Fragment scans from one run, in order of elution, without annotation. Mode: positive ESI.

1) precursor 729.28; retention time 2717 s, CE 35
MZ|height
706.74|100
697.30|95
673.04|56
670.51|85
666.29|58
639.15|98
597.81|77
549.34|67
519.03|79
517.54|62

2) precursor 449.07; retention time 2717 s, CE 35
MZ|height
436.86|13
431.09|100
430.38|15
426.88|15
417.32|7
405.03|11
345.08|10
316.04|12
287.18|45
184.99|11

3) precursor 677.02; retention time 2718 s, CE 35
MZ|height
659.41|55
653.48|69
633.39|100
632.23|18
618.85|25
561.02|18
542.80|30
539.24|16
520.33|15
339.26|20

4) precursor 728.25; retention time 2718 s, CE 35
MZ|height
710.01|93
705.15|41
661.53|40
605.42|53
548.10|100
546.70|69
518.04|85
516.75|57
464.29|45
331.14|42

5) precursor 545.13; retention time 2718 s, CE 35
MZ|height
429.10|4
411.10|100

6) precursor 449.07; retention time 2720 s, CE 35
MZ|height
439.79|7
431.12|100
403.34|6
382.18|7
324.26|6
316.08|5
303.45|4
287.11|38
269.11|4
252.04|4

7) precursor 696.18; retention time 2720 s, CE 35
MZ|height
678.14|18
677.18|23
660.30|9
563.06|6
544.88|100
544.27|15
516.90|25
411.14|60
383.19|23
373.21|10

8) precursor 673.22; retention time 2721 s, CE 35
MZ|height
655.86|41
654.34|71
650.62|56
592.05|41
558.90|79
550.49|61
406.20|63
401.21|34
343.43|35
229.29|100

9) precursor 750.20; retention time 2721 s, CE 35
MZ|height
732.11|51
718.38|26
713.89|75
711.34|100
706.50|36
652.96|46
631.56|40
582.25|29
521.11|26
479.66|27

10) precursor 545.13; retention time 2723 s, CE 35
MZ|height
527.10|4
411.17|100
373.15|4
274.98|5

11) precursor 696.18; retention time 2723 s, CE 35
MZ|height
678.21|20
677.08|24
659.27|5
651.51|7
616.06|5
544.92|100
516.82|11
411.21|77
383.15|23
373.17|6

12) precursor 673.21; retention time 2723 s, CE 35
MZ|height
655.89|17
655.14|37
646.31|21
637.31|61
585.15|23
579.56|16
558.97|100
413.16|18
366.38|15
229.10|48

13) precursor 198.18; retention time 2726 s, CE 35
MZ|height
180.10|35
121.00|49
110.90|40
106.96|41
96.85|100
94.97|50
92.83|48
82.94|95
80.81|45
68.86|45

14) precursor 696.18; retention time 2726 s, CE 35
MZ|height
678.09|14
676.98|14
651.21|6
593.85|6
545.49|7
544.82|100
516.66|34
411.06|56
383.21|36
373.25|9

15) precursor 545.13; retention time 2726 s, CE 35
MZ|height
411.13|100

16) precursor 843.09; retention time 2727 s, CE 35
MZ|height
825.30|33
824.14|29
821.21|45
818.17|42
809.53|30
804.68|26
799.31|100
794.45|33
777.33|29
679.63|35

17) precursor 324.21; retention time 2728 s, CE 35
MZ|height
268.14|100

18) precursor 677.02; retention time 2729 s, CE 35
MZ|height
666.11|51
659.16|71
641.17|48
633.22|100
631.96|75
578.42|45
562.97|50
554.09|63
373.06|91
245.05|41

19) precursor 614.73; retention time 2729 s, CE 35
MZ|height
602.00|47
597.29|40
596.25|100
591.37|31
571.50|45
570.30|61
555.74|28
481.02|25
480.31|51
436.43|34

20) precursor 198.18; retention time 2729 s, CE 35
MZ|height
128.01|35
120.93|46
110.96|37
106.96|51
96.93|83
94.99|37
92.94|44
82.86|100
80.78|63
68.81|40

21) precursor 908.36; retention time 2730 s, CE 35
MZ|height
897.10|100
890.00|57
880.60|95
858.65|59
842.54|47
837.57|84
827.60|62
629.42|48
340.21|63
307.05|49

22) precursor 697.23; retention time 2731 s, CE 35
MZ|height
679.11|13
649.06|16
535.07|15
517.11|72
499.06|33
487.13|62
372.99|25
355.07|100
337.11|33
325.07|22

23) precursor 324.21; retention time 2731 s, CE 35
MZ|height
268.13|100
212.01|4

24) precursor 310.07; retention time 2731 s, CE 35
MZ|height
292.07|6
180.89|44
129.89|100

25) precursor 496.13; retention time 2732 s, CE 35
MZ|height
367.09|100
237.91|7
220.92|9

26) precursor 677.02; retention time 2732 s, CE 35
MZ|height
667.72|41
658.30|70
653.73|78
646.24|45
640.93|74
633.31|86
630.82|39
577.54|68
547.82|100
364.50|41

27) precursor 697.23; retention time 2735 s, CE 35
MZ|height
678.90|25
648.89|23
535.04|29
517.02|82
499.00|38
487.12|93
372.99|41
355.15|100
337.15|39
325.14|35

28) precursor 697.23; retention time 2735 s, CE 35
MZ|height
680.20|39
535.24|40
518.13|100
517.10|95
488.08|57
487.00|90
356.22|88
355.10|86
338.18|58
337.19|42

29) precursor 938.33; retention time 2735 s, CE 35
MZ|height
924.98|43
922.78|44
905.32|52
903.15|100
841.84|88
827.08|37
720.42|37
676.59|52
650.43|50
323.00|48

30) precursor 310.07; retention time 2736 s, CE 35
MZ|height
180.89|47
129.91|100

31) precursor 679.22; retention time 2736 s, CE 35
MZ|height
517.01|100
499.18|26
487.09|8
355.13|73
337.09|5
201.05|11

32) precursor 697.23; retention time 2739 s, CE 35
MZ|height
678.95|35
649.05|28
535.22|19
517.06|91
499.07|32
487.08|93
372.89|45
355.16|100
337.15|47
325.03|39

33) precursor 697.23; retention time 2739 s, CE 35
MZ|height
679.15|33
518.15|66
517.02|92
488.16|59
487.01|98
372.86|33
356.08|63
355.06|100
337.20|40
325.15|33

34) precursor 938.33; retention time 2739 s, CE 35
MZ|height
906.34|57
905.32|100
901.24|35
798.20|23
715.29|26
642.50|60
622.45|44
558.43|42
528.19|23
385.07|23

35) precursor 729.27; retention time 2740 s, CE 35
MZ|height
711.27|100
706.84|35
703.40|56
699.29|42
695.15|92
655.49|46
630.42|79
575.14|40
549.53|35
490.22|80

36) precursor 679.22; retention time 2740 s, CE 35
MZ|height
517.04|100
499.07|27
355.08|95
337.07|6
325.11|11
201.02|10

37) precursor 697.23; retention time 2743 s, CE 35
MZ|height
518.09|55
517.10|97
500.17|46
488.00|81
486.99|74
372.94|48
356.14|81
355.10|100
338.14|41
337.13|62

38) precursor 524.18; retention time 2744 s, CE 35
MZ|height
506.84|5
506.06|28
501.05|6
488.88|33
488.12|7
457.78|6
372.97|100
355.14|22
325.05|26
200.83|11

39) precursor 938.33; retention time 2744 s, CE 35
MZ|height
905.95|68
905.26|100
835.90|42
808.24|29
786.53|32
779.31|40
772.72|28
771.45|32
735.23|73
536.37|41

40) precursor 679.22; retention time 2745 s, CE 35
MZ|height
517.05|100
499.18|22
498.57|5
486.67|5
355.05|73
201.04|9

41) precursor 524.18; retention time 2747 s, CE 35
MZ|height
507.00|10
506.22|32
504.50|10
488.67|79
466.26|10
458.16|22
436.06|16
372.96|100
355.09|34
325.16|31

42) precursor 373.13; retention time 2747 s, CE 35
MZ|height
355.15|72
343.04|100
325.12|15
219.03|31

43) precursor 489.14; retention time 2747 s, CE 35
MZ|height
471.13|6
355.16|100
337.13|9
325.25|6
201.00|39

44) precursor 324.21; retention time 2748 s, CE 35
MZ|height
307.09|4
268.10|100

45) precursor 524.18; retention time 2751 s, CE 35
MZ|height
507.06|10
506.10|50
488.75|44
372.91|100
362.28|15
357.85|13
355.12|40
325.21|31
324.60|15
299.07|10

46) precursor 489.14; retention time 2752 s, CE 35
MZ|height
471.14|5
355.10|100
337.15|10
200.94|33

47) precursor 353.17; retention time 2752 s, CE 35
MZ|height
336.05|20
335.08|100
318.12|6
317.06|10
308.21|6
207.07|12

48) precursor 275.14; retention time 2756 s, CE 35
MZ|height
260.15|10
229.08|100
202.05|4
176.07|13
147.95|6

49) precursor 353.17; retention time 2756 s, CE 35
MZ|height
336.09|20
335.07|100
318.16|7
317.10|11
308.19|6
207.07|12

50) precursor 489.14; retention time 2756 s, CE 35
MZ|height
355.12|100
337.15|19
325.14|9
230.86|4
200.98|30

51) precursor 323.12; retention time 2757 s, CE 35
MZ|height
305.98|100

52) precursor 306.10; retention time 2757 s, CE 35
MZ|height
129.91|100

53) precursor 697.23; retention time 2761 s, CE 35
MZ|height
679.11|31
649.03|21
535.19|23
517.11|89
499.15|36
487.14|100
372.92|30
355.11|99
337.10|45
325.13|35

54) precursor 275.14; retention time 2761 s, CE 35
MZ|height
260.05|10
229.11|100
175.97|14
147.93|5

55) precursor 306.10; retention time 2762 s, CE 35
MZ|height
129.88|100

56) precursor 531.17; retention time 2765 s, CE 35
MZ|height
369.08|100
351.03|29
207.07|88
174.96|10

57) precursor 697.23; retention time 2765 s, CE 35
MZ|height
678.95|21
649.07|13
517.02|76
498.94|24
487.10|57
372.98|36
355.10|100
337.18|37
325.08|37
200.93|15

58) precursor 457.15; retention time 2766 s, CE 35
MZ|height
439.20|39
427.15|4
413.11|100
323.21|9
305.06|5

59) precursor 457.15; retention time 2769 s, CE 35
MZ|height
439.18|23
413.19|100
305.05|6

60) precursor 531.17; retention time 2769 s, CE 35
MZ|height
369.01|100
351.06|35
207.06|73
174.99|7

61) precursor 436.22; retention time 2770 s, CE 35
MZ|height
419.10|22
402.30|38
401.60|30
392.09|16
391.11|26
384.20|26
249.84|63
248.84|100
231.93|13
154.11|10

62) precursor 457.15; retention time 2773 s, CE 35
MZ|height
439.18|14
413.24|100
412.55|8
371.05|5
324.84|5
323.24|5
305.06|4

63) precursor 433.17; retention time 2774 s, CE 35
MZ|height
424.57|61
421.97|25
415.21|100
397.18|32
388.55|33
370.21|29
369.05|49
351.12|32
335.31|42
257.20|33

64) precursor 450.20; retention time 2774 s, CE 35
MZ|height
433.13|17
432.20|44
415.41|28
414.80|100
397.23|32
376.67|11
343.28|12
293.20|22
275.16|28
248.98|19

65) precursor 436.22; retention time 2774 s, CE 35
MZ|height
419.08|31
402.13|59
401.23|15
391.09|32
384.24|25
249.99|100
248.84|100
232.01|16
230.83|16
152.97|18

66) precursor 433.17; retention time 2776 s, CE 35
MZ|height
415.04|100
414.17|34
402.16|14
397.24|29
388.30|17
374.25|14
369.34|17
351.31|15
335.38|36
205.05|12

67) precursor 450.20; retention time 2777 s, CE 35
MZ|height
443.66|8
433.00|33
432.27|57
429.84|7
414.99|100
397.16|18
378.64|10
369.20|8
293.23|12
275.11|13

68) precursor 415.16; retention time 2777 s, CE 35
MZ|height
406.01|24
398.14|24
397.12|100
275.17|19
257.10|18
229.11|19
212.90|18
167.02|22
148.92|53
121.00|33

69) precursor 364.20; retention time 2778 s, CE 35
MZ|height
185.06|100
167.00|5
120.94|8

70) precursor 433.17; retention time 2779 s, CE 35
MZ|height
423.63|9
415.06|100
405.72|11
397.17|26
384.49|8
370.13|17
369.19|26
351.19|12
335.29|26
149.21|8

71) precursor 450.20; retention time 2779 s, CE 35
MZ|height
432.72|38
432.00|17
414.89|100
397.12|16
387.05|15
368.77|8
365.38|10
275.21|23
260.85|12
231.19|10

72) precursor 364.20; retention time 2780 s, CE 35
MZ|height
300.98|5
184.98|100
166.94|7
120.92|12

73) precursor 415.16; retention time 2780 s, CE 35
MZ|height
406.22|25
397.07|100
379.13|16
361.16|32
257.12|25
212.97|29
190.97|16
167.02|29
148.94|52
121.01|26

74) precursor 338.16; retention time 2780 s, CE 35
MZ|height
320.21|9
176.04|100

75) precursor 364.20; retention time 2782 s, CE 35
MZ|height
354.73|4
347.21|5
185.05|100
167.05|8
120.99|11

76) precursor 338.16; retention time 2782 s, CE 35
MZ|height
320.14|10
216.99|4
176.02|100

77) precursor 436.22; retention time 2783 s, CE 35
MZ|height
427.98|35
419.48|86
402.21|81
401.45|35
392.08|32
391.12|62
384.11|38
249.92|71
248.86|100
134.98|27

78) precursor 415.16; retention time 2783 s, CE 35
MZ|height
397.21|100
378.76|21
360.95|16
275.11|28
257.05|19
233.04|15
212.91|23
167.05|35
148.95|39
120.93|30

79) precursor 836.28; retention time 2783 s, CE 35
MZ|height
818.59|13
817.96|43
792.01|12
715.29|100
713.05|43
704.52|14
697.34|26
671.23|72
669.34|58
640.47|11

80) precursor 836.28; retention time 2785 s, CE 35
MZ|height
817.94|14
796.93|15
792.10|16
786.31|15
773.26|6
715.11|100
713.10|35
697.16|23
671.21|50
669.28|25

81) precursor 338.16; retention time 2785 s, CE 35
MZ|height
320.09|10
176.00|100

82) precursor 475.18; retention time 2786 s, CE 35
MZ|height
466.26|84
465.47|41
457.27|100
445.26|34
443.13|33
431.29|41
415.16|39
389.12|91
385.11|27
323.01|62

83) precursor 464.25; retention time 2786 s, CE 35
MZ|height
446.20|46
383.11|62
365.06|64
347.15|54
261.13|30
249.09|100
248.49|36
243.18|34
230.92|44
135.12|31

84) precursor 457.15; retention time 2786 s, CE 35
MZ|height
449.36|5
440.24|13
439.50|4
414.19|100
413.18|14
327.07|10
282.13|4
264.08|5
206.97|4

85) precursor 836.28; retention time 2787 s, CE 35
MZ|height
811.30|24
800.43|10
743.31|8
715.06|100
712.87|36
697.22|24
695.12|12
671.22|76
669.31|50
592.22|10

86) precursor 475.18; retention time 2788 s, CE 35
MZ|height
457.36|36
431.16|56
389.12|100
371.02|35
322.93|49
280.92|17
277.49|18
268.91|26
244.98|40
208.77|28

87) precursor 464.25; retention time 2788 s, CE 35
MZ|height
446.09|15
401.21|22
383.21|46
365.04|28
347.16|27
252.09|16
249.04|100
243.05|16
230.96|35
135.00|22

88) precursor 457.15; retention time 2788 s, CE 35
MZ|height
440.21|11
422.09|4
414.23|100
413.38|18
412.47|4
366.09|5
327.12|12

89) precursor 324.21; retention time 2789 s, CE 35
MZ|height
268.13|100

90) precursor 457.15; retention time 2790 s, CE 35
MZ|height
439.99|15
414.21|100
413.05|9
366.08|6
327.07|13

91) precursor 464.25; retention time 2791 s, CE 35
MZ|height
446.09|32
415.20|27
401.10|11
383.12|26
365.17|22
347.09|42
260.93|21
248.97|100
243.07|14
230.95|27

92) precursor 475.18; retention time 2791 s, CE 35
MZ|height
457.09|50
439.34|14
430.60|13
413.22|11
389.11|100
351.49|13
322.96|30
322.20|13
299.77|14
209.08|11

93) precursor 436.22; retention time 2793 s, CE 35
MZ|height
418.87|80
418.24|30
417.43|20
400.93|44
390.99|34
383.10|44
365.03|19
248.90|100
231.12|15
135.06|20

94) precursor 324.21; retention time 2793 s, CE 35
MZ|height
268.14|100

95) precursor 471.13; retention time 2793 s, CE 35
MZ|height
453.22|7
427.22|100
426.61|8
410.89|5
385.06|6
337.07|5
307.02|15
304.95|9
291.10|5
286.85|10

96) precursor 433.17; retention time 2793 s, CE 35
MZ|height
424.96|10
416.19|100
401.92|9
389.14|10
371.10|19
353.11|14
335.19|11
305.19|13
287.05|13
236.07|10

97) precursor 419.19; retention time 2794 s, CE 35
MZ|height
410.21|38
409.60|100
404.13|6
402.31|9
401.08|12
398.20|6
396.56|21
387.34|10
337.43|7
336.38|18

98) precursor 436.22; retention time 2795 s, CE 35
MZ|height
418.70|100
417.46|29
400.82|29
391.03|43
383.16|31
365.22|17
255.18|10
248.99|87
230.98|11
134.98|20

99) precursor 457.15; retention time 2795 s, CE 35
MZ|height
439.22|5
413.22|100
365.07|4
263.07|6

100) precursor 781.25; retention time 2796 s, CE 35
MZ|height
762.69|8
749.04|8
619.28|25
583.10|9
556.10|12
413.14|100
383.23|8
368.97|98
351.08|12
251.07|38

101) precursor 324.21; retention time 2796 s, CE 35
MZ|height
268.14|100

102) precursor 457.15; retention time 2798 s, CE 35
MZ|height
439.28|9
421.23|5
413.12|100
365.07|8
281.06|15
263.14|6

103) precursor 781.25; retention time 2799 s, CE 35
MZ|height
762.46|7
619.32|5
618.61|5
557.31|6
413.15|66
395.09|7
369.09|100
351.02|14
250.90|16
219.07|9

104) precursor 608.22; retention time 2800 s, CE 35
MZ|height
590.56|15
573.13|11
572.37|12
457.16|100
439.20|31
421.27|5
414.88|13
397.31|9
281.00|34

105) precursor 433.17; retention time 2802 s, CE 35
MZ|height
424.47|32
423.53|27
416.11|12
415.05|100
406.10|20
387.08|14
335.15|52
261.14|19
209.12|13
191.11|14

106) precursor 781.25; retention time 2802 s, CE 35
MZ|height
768.00|6
762.82|9
761.33|5
619.06|14
413.17|82
395.11|9
369.09|100
350.97|16
251.06|28
218.95|5

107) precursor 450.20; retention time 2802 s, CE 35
MZ|height
440.84|10
432.86|21
432.04|33
422.22|6
415.03|100
407.12|8
396.97|41
369.25|9
351.14|7
243.23|7

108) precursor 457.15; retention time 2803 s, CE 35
MZ|height
439.16|36
421.15|7
413.19|100
371.20|4
365.15|17
281.03|41
263.10|16
253.20|11
189.07|8
160.95|6

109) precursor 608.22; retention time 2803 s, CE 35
MZ|height
590.69|10
589.82|6
572.65|23
457.12|100
439.10|22
414.47|8
281.11|25

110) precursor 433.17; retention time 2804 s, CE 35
MZ|height
416.11|15
415.20|100
414.44|25
409.97|13
391.85|11
389.26|20
371.38|20
335.21|43
210.16|13
209.05|12

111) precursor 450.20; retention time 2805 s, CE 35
MZ|height
432.90|18
432.18|31
415.11|100
414.38|29
397.14|48
396.43|10
378.79|24
351.10|9
248.98|17
167.05|12

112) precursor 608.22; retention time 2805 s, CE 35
MZ|height
592.02|5
591.09|9
590.22|12
572.54|29
457.02|100
439.21|36
414.82|26
413.95|5
281.02|32
263.22|6

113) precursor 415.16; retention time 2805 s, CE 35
MZ|height
397.22|100
396.61|10
379.11|15
275.08|12
257.10|22
233.20|11
212.95|13
167.05|41
149.03|42
120.95|11

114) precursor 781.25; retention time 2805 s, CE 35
MZ|height
763.68|51
687.70|18
620.26|28
619.27|28
414.18|63
413.09|52
395.27|18
370.05|100
369.11|79
252.09|23

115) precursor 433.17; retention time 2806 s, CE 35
MZ|height
424.70|26
421.66|46
418.42|32
415.26|100
414.43|48
412.85|40
352.53|37
351.50|35
335.34|26
208.90|23

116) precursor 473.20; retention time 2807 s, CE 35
MZ|height
456.32|23
455.15|100
446.39|31
437.18|14
429.34|36
428.66|42
413.25|25
323.38|14
225.01|53
165.27|29

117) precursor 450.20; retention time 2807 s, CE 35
MZ|height
440.96|25
433.07|18
432.13|14
415.05|100
397.01|73
378.87|30
343.37|18
319.38|25
274.99|19
249.01|50

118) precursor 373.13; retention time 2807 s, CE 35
MZ|height
367.06|5
355.17|100
342.94|99
325.13|12
323.07|5
313.07|5
219.01|30

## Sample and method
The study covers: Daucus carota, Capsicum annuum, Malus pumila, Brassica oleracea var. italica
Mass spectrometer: LTQ-FT (Thermo Fisher Scientific)
This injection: tissue: shoot; organism: Brassica rapa var. pekinensis; isolate: KDRI2022_SE62_KP005
Study: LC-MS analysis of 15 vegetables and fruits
